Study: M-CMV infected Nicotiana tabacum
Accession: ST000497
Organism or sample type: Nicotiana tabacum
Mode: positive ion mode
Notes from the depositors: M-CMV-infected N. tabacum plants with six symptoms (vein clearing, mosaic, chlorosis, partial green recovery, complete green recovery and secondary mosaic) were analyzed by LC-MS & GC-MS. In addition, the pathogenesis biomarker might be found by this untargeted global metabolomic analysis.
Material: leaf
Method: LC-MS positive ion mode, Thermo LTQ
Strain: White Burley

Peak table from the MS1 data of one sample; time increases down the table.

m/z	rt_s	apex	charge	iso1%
385.3	145	1.5e4	1	34
581.8	145	1.5e4	-	-
564.4	145	1.5e4	-	-
389.5	145	3.2e4	-	-
583.8	145	3.2e4	-	-
221.1	145	1.9e4	-	-
519.2	146	2.2e4	-	-
292.4	146	2.9e4	-	-
509.4	146	2.3e4	1	35
504.0	146	1.6e4	1	30
219.2	147	4.2e4	-	-
151.1	147	3.5e4	-	-
584.4	147	1.8e4	-	-
597.7	147	1.2e4	-	-
95.5	147	5.5e4	-	-
308.3	148	2.0e4	-	-
189.1	148	1.7e4	-	-
394.3	148	1.3e4	-	-
725.7	148	6.6e4	-	-
420.1	148	2.6e4	1	18
272.3	148	2.4e4	1	31
564.5	148	2.3e4	1	37
345.3	148	1.5e4	-	-
604.2	149	2.6e4	-	-
216.1	149	2.4e4	-	-
454.0	149	1.9e4	-	-
439.2	149	1.8e4	-	-
415.2	149	1.4e4	-	-
359.3	149	1.3e4	-	-
457.1	149	1.2e4	-	-
371.3	149	6.6e4	-	-
333.4	149	4.8e4	1	36
262.3	149	3.3e4	-	-
416.4	149	1.6e4	-	-
330.3	149	1.5e4	-	-
268.2	149	1.5e4	-	-
263.3	149	1.2e4	-	-
496.5	149	1.6e4	-	-
497.5	149	1.4e4	1	43
417.4	149	1.3e4	-	-
685.1	149	1.2e4	-	-
466.3	150	1.4e4	-	-
482.4	150	1.4e4	1	47
274.2	150	1.3e4	-	-
405.3	151	1.2e4	-	-
146.0	151	2.4e4	-	-
348.2	151	1.3e4	-	-
227.1	152	6.0e4	1	25
392.0	152	5.4e4	1	22
145.1	152	2.2e4	-	-
226.3	152	1.7e4	-	-
276.1	152	1.7e4	-	-
249.1	152	1.3e4	-	-
280.1	152	6.6e4	1	31
355.2	152	5.7e4	-	-
370.1	152	4.4e4	-	-
356.2	152	4.1e4	-	-
372.0	152	3.7e4	1	24
353.2	152	3.0e4	-	-
371.3	152	2.9e4	-	-
377.3	152	2.3e4	-	-
285.2	152	2.1e4	-	-
218.1	152	2.0e4	-	-
426.1	152	1.5e4	-	-
361.4	152	1.2e4	-	-
413.3	153	3.7e4	1	29
201.0	153	3.2e4	-	-
258.4	153	2.8e4	-	-
309.3	153	2.0e4	-	-
314.2	153	1.2e4	-	-
317.4	153	2.2e4	-	-
578.3	153	1.8e4	1	59
160.2	153	1.3e4	-	-
622.9	153	3.3e4	-	-
433.3	153	3.3e4	1	26
500.7	153	2.5e4	-	-
354.2	153	1.7e4	-	-
510.3	154	1.6e4	-	-
503.3	154	1.5e4	-	-
501.2	154	1.2e4	-	-
405.5	154	1.2e4	-	-
316.2	154	3.1e4	-	-
232.2	154	1.8e4	-	-
516.6	154	1.7e4	-	-
357.3	154	1.5e4	-	-
325.1	154	1.4e4	-	-
230.2	154	1.2e4	-	-
429.4	155	1.9e4	1	27
310.3	155	1.3e4	-	-
517.1	155	2.3e4	-	-
484.0	155	1.9e4	-	-
90.1	155	1.7e4	-	-
522.8	155	1.4e4	-	-
344.1	155	1.3e4	-	-
350.2	155	1.2e4	-	-
540.4	155	1.2e4	-	-
363.3	156	2.8e4	-	-
288.2	156	2.1e4	-	-
213.1	156	2.0e4	-	-
725.4	156	1.9e4	1	40
541.3	156	1.7e4	-	-
381.3	156	2.1e4	-	-
421.4	156	1.4e4	-	-
359.4	156	1.3e4	-	-
355.1	157	5.1e4	-	-
370.0	157	4.1e4	-	-
252.1	157	1.6e4	-	-
365.3	157	1.6e4	-	-
179.2	157	3.5e4	-	-
219.1	157	2.4e4	-	-
221.2	157	2.1e4	-	-
306.3	157	2.0e4	-	-
211.2	157	1.8e4	-	-
251.2	157	1.6e4	-	-
129.1	157	1.6e4	-	-
214.1	157	1.5e4	-	-
409.2	157	5.3e4	1	26
461.3	157	3.4e4	-	-
140.1	157	1.5e4	-	-
450.2	158	5.6e4	-	-
403.4	158	3.7e4	-	-
455.3	158	2.0e4	-	-
456.3	158	1.5e4	-	-
291.2	158	6.2e4	1	20
284.1	158	4.5e4	-	-
220.1	158	4.0e4	-	-
361.1	158	2.2e4	1	34
536.2	158	1.9e4	1	43
358.3	159	5.4e4	-	-
190.1	159	4.9e4	-	-
225.1	159	3.2e4	-	-
300.1	159	2.9e4	-	-
337.1	159	2.8e4	1	35
470.4	159	2.6e4	1	42
259.2	159	2.4e4	-	-
518.6	159	1.9e4	-	-
427.2	159	1.7e4	-	-
412.2	159	1.4e4	-	-
324.2	159	6.0e4	1	21
167.3	159	5.3e4	-	-
375.2	159	4.2e4	-	-
376.2	159	4.1e4	-	-
434.3	159	2.2e4	-	-
352.1	159	1.9e4	-	-
573.8	159	1.6e4	-	-
315.2	159	1.5e4	-	-
373.4	159	1.5e4	-	-
689.2	159	1.2e4	-	-
439.4	159	4.5e4	1	31
381.4	159	3.3e4	-	-
353.1	159	2.2e4	-	-
377.2	159	1.9e4	-	-
82.5	159	1.9e4	-	-
493.1	159	1.7e4	1	46
438.3	159	1.5e4	-	-
577.1	159	1.4e4	-	-
725.2	159	1.3e4	-	-
597.9	159	1.2e4	-	-
606.2	160	6.3e4	-	-
591.2	160	4.8e4	1	24
454.3	160	4.7e4	-	-
257.7	160	4.7e4	-	-
459.4	160	4.4e4	1	26
413.2	160	3.6e4	1	33
385.2	160	3.5e4	-	-
216.2	160	3.2e4	-	-
628.3	160	2.2e4	1	37
575.1	160	2.0e4	-	-
245.2	160	1.8e4	-	-
422.3	160	1.7e4	-	-
447.4	160	1.6e4	-	-
495.1	160	1.3e4	-	-
423.4	160	1.2e4	-	-
497.3	160	5.6e4	1	28
622.3	160	5.4e4	-	-
453.3	160	5.3e4	-	-
607.2	160	5.0e4	1	45
448.2	160	3.6e4	-	-
429.4	160	3.5e4	-	-
318.2	160	3.5e4	-	-
609.2	160	3.3e4	1	40
82.8	160	2.5e4	-	-
110.1	160	2.5e4	-	-
569.1	160	2.1e4	-	-
433.6	160	2.1e4	-	-
605.4	160	2.0e4	-	-
611.2	160	1.8e4	1	59
319.2	160	1.6e4	-	-
726.1	160	1.4e4	-	-
590.3	160	1.3e4	-	-
476.9	160	1.3e4	-	-
340.4	160	1.3e4	-	-
484.9	160	1.3e4	-	-
597.3	160	1.2e4	-	-
386.2	161	6.8e4	1	20
206.2	161	5.6e4	-	-
367.2	161	4.3e4	-	-
499.1	161	3.6e4	1	30
389.4	161	2.7e4	-	-
258.2	161	2.5e4	-	-
